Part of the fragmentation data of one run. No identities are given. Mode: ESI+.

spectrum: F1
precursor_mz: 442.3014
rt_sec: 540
data:
- {mz: 309.2777, intensity: 1.00}
- {mz: 323.2893, intensity: 0.52}

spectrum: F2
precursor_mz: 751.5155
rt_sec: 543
data:
- {mz: 711.9601, intensity: 0.04}
- {mz: 751.5134, intensity: 1.00}

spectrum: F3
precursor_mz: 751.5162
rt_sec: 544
data:
- {mz: 711.9546, intensity: 0.06}
- {mz: 751.5141, intensity: 1.00}

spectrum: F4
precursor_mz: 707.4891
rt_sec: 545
data:
- {mz: 707.4873, intensity: 1.00}

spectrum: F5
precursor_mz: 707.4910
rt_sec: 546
data:
- {mz: 707.4887, intensity: 1.00}

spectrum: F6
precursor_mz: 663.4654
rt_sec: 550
data:
- {mz: 661.4189, intensity: 0.02}
- {mz: 663.4659, intensity: 1.00}

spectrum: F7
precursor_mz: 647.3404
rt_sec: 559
data:
- {mz: 527.3972, intensity: 0.03}
- {mz: 528.3978, intensity: 0.03}
- {mz: 647.3422, intensity: 1.00}

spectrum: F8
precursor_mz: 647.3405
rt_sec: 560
data:
- {mz: 527.3929, intensity: 0.06}
- {mz: 567.3892, intensity: 0.02}
- {mz: 647.3423, intensity: 1.00}

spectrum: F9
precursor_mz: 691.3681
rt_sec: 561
data:
- {mz: 571.4149, intensity: 0.05}
- {mz: 572.4131, intensity: 0.03}
- {mz: 590.4407, intensity: 0.02}
- {mz: 691.3679, intensity: 1.00}

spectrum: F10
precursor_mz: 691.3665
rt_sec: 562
data:
- {mz: 571.4236, intensity: 0.08}
- {mz: 572.4210, intensity: 0.04}
- {mz: 691.3657, intensity: 1.00}

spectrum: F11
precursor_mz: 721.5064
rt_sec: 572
data:
- {mz: 721.5063, intensity: 1.00}

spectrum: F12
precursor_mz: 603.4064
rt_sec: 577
data:
- {mz: 356.0714, intensity: 0.02}
- {mz: 545.4031, intensity: 0.10}
- {mz: 546.4055, intensity: 0.05}
- {mz: 603.4053, intensity: 1.00}

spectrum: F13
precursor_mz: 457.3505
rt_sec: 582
data:
- {mz: 339.3249, intensity: 0.18}
- {mz: 340.3256, intensity: 0.04}
- {mz: 457.3477, intensity: 1.00}

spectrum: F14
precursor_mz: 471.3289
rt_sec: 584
data:
- {mz: 251.0485, intensity: 0.07}
- {mz: 363.1697, intensity: 0.07}
- {mz: 413.3255, intensity: 0.17}
- {mz: 468.4747, intensity: 0.05}
- {mz: 469.4786, intensity: 0.06}
- {mz: 471.3285, intensity: 1.00}

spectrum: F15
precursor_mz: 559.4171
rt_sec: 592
data:
- {mz: 281.2943, intensity: 0.05}
- {mz: 559.4166, intensity: 1.00}

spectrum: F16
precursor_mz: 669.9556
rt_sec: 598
data:
- {mz: 133.0844, intensity: 0.41}
- {mz: 144.0754, intensity: 1.00}
- {mz: 166.0888, intensity: 0.56}
- {mz: 177.1102, intensity: 0.87}
- {mz: 199.1307, intensity: 0.37}
- {mz: 221.1363, intensity: 0.28}
- {mz: 375.1996, intensity: 0.28}
- {mz: 377.2133, intensity: 0.35}
- {mz: 421.2401, intensity: 0.31}

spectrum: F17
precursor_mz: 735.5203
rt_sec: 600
data:
- {mz: 650.4270, intensity: 0.06}
- {mz: 735.5204, intensity: 1.00}

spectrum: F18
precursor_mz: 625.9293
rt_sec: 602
data:
- {mz: 133.0854, intensity: 1.00}
- {mz: 144.0765, intensity: 0.74}
- {mz: 166.0905, intensity: 0.54}
- {mz: 177.1139, intensity: 0.74}
- {mz: 188.1001, intensity: 0.38}
- {mz: 221.1374, intensity: 0.40}
- {mz: 283.2604, intensity: 0.61}
- {mz: 289.1604, intensity: 0.37}
- {mz: 463.2512, intensity: 0.37}
- {mz: 613.3309, intensity: 0.32}

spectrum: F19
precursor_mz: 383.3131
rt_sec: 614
data:
- {mz: 214.2537, intensity: 0.12}
- {mz: 338.3746, intensity: 0.06}
- {mz: 368.3868, intensity: 0.07}
- {mz: 383.3145, intensity: 1.00}

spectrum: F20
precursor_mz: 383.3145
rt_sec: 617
data:
- {mz: 214.2528, intensity: 0.03}
- {mz: 215.2537, intensity: 0.01}
- {mz: 368.3872, intensity: 0.01}
- {mz: 383.3131, intensity: 1.00}

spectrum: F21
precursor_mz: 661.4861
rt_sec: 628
data:
- {mz: 661.4857, intensity: 1.00}

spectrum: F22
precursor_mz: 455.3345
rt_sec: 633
data:
- {mz: 398.3275, intensity: 0.05}
- {mz: 455.3325, intensity: 1.00}

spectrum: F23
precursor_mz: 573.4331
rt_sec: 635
data:
- {mz: 573.4330, intensity: 1.00}

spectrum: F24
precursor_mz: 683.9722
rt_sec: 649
data:
- {mz: 133.0859, intensity: 0.83}
- {mz: 144.0773, intensity: 0.70}
- {mz: 161.1171, intensity: 0.25}
- {mz: 166.0867, intensity: 0.28}
- {mz: 177.1126, intensity: 1.00}
- {mz: 188.1029, intensity: 0.26}
- {mz: 210.1149, intensity: 0.25}
- {mz: 221.1397, intensity: 0.41}
- {mz: 254.1351, intensity: 0.24}
- {mz: 334.1895, intensity: 0.27}

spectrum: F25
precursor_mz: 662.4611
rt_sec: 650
data:
- {mz: 117.0923, intensity: 0.30}
- {mz: 133.0849, intensity: 0.61}
- {mz: 144.0737, intensity: 0.36}
- {mz: 166.0901, intensity: 0.64}
- {mz: 177.1110, intensity: 1.00}
- {mz: 188.1031, intensity: 0.33}
- {mz: 210.1133, intensity: 0.35}
- {mz: 221.1382, intensity: 0.34}
- {mz: 333.1868, intensity: 0.35}
- {mz: 377.2148, intensity: 0.30}

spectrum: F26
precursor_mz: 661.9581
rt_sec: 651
data:
- {mz: 102.0685, intensity: 0.33}
- {mz: 133.0848, intensity: 1.00}
- {mz: 144.0744, intensity: 0.65}
- {mz: 166.0881, intensity: 0.40}
- {mz: 177.1129, intensity: 0.55}
- {mz: 188.1032, intensity: 0.25}
- {mz: 221.1378, intensity: 0.25}
- {mz: 333.1903, intensity: 0.24}
- {mz: 377.2135, intensity: 0.32}
- {mz: 659.4739, intensity: 0.78}

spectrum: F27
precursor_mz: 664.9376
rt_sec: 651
data:
- {mz: 133.0848, intensity: 0.10}
- {mz: 144.0780, intensity: 0.09}
- {mz: 177.1119, intensity: 0.05}
- {mz: 178.1125, intensity: 0.05}
- {mz: 377.2138, intensity: 0.06}
- {mz: 664.9369, intensity: 1.00}

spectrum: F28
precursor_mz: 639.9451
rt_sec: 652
data:
- {mz: 133.0833, intensity: 1.00}
- {mz: 144.0746, intensity: 0.48}
- {mz: 166.0911, intensity: 0.41}
- {mz: 177.1148, intensity: 0.45}
- {mz: 188.1000, intensity: 0.66}
- {mz: 333.1861, intensity: 0.49}
- {mz: 377.2128, intensity: 0.81}

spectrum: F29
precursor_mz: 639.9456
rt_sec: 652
data:
- {mz: 133.0828, intensity: 1.00}
- {mz: 144.0766, intensity: 0.41}
- {mz: 166.0870, intensity: 0.24}
- {mz: 177.1110, intensity: 0.73}
- {mz: 188.1011, intensity: 0.21}
- {mz: 221.1371, intensity: 0.20}
- {mz: 311.2892, intensity: 0.20}
- {mz: 333.1873, intensity: 0.32}
- {mz: 377.2092, intensity: 0.29}

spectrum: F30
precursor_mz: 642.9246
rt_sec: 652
data:
- {mz: 133.0869, intensity: 0.05}
- {mz: 144.0797, intensity: 0.04}
- {mz: 177.1110, intensity: 0.05}
- {mz: 188.0991, intensity: 0.06}
- {mz: 641.3920, intensity: 0.04}
- {mz: 642.9235, intensity: 1.00}

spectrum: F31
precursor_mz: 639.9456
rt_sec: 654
data:
- {mz: 133.0852, intensity: 1.00}
- {mz: 134.0884, intensity: 0.30}
- {mz: 144.0759, intensity: 0.44}
- {mz: 166.0909, intensity: 0.33}
- {mz: 177.1109, intensity: 0.34}
- {mz: 188.1030, intensity: 0.36}
- {mz: 333.1837, intensity: 0.24}
- {mz: 377.2141, intensity: 0.18}

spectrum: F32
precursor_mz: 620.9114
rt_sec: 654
data:
- {mz: 133.0856, intensity: 0.08}
- {mz: 144.0749, intensity: 0.10}
- {mz: 166.0879, intensity: 0.04}
- {mz: 177.1143, intensity: 0.06}
- {mz: 188.0987, intensity: 0.08}
- {mz: 221.1327, intensity: 0.05}
- {mz: 375.1969, intensity: 0.04}
- {mz: 377.2146, intensity: 0.06}
- {mz: 620.9117, intensity: 1.00}

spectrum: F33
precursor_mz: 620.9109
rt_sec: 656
data:
- {mz: 133.0857, intensity: 0.10}
- {mz: 144.0765, intensity: 0.10}
- {mz: 177.1094, intensity: 0.07}
- {mz: 333.1837, intensity: 0.07}
- {mz: 377.2130, intensity: 0.06}
- {mz: 620.9114, intensity: 1.00}

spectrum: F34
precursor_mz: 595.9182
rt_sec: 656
data:
- {mz: 133.0855, intensity: 1.00}
- {mz: 144.0754, intensity: 0.73}
- {mz: 166.0891, intensity: 0.46}
- {mz: 177.1118, intensity: 0.58}
- {mz: 188.1019, intensity: 0.21}
- {mz: 210.1150, intensity: 0.22}
- {mz: 221.1373, intensity: 0.25}
- {mz: 333.1900, intensity: 0.40}
- {mz: 471.3323, intensity: 0.19}
- {mz: 569.3196, intensity: 0.24}

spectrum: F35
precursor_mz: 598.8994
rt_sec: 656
data:
- {mz: 144.0758, intensity: 0.08}
- {mz: 165.0613, intensity: 0.05}
- {mz: 166.0905, intensity: 0.12}
- {mz: 177.1121, intensity: 0.04}
- {mz: 377.2179, intensity: 0.11}
- {mz: 598.8979, intensity: 1.00}

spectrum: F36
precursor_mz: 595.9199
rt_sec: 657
data:
- {mz: 117.0905, intensity: 0.25}
- {mz: 133.0857, intensity: 0.81}
- {mz: 144.0750, intensity: 1.00}
- {mz: 166.0880, intensity: 0.57}
- {mz: 177.1115, intensity: 0.58}
- {mz: 188.1024, intensity: 0.48}
- {mz: 221.1393, intensity: 0.31}
- {mz: 377.2182, intensity: 0.29}
- {mz: 499.3481, intensity: 0.27}

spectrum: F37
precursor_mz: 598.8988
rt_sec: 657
data:
- {mz: 189.1043, intensity: 0.07}
- {mz: 333.1890, intensity: 0.07}
- {mz: 598.8969, intensity: 1.00}

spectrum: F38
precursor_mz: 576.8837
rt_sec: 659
data:
- {mz: 133.0841, intensity: 0.12}
- {mz: 144.0762, intensity: 0.18}
- {mz: 166.0920, intensity: 0.08}
- {mz: 177.1118, intensity: 0.08}
- {mz: 333.1866, intensity: 0.11}
- {mz: 576.8850, intensity: 1.00}

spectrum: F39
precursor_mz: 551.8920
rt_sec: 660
data:
- {mz: 133.0857, intensity: 0.62}
- {mz: 144.0755, intensity: 0.99}
- {mz: 166.0890, intensity: 0.41}
- {mz: 177.1118, intensity: 1.00}
- {mz: 188.1022, intensity: 0.54}
- {mz: 333.1902, intensity: 0.52}
- {mz: 375.1990, intensity: 0.46}
- {mz: 455.3241, intensity: 0.40}

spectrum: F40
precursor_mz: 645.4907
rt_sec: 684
data:
- {mz: 643.4763, intensity: 0.05}
- {mz: 645.4903, intensity: 1.00}

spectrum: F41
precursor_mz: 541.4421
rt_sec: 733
data:
- {mz: 539.4254, intensity: 0.03}
- {mz: 541.4431, intensity: 1.00}

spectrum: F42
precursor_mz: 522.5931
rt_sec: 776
data:
- {mz: 522.5967, intensity: 1.00}

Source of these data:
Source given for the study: Homo sapiens
MS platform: maXis
Preparation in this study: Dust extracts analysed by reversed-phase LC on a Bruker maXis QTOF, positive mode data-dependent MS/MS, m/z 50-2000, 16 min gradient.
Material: child mattress dust
Health: no asthma
Study: Mattress Dust
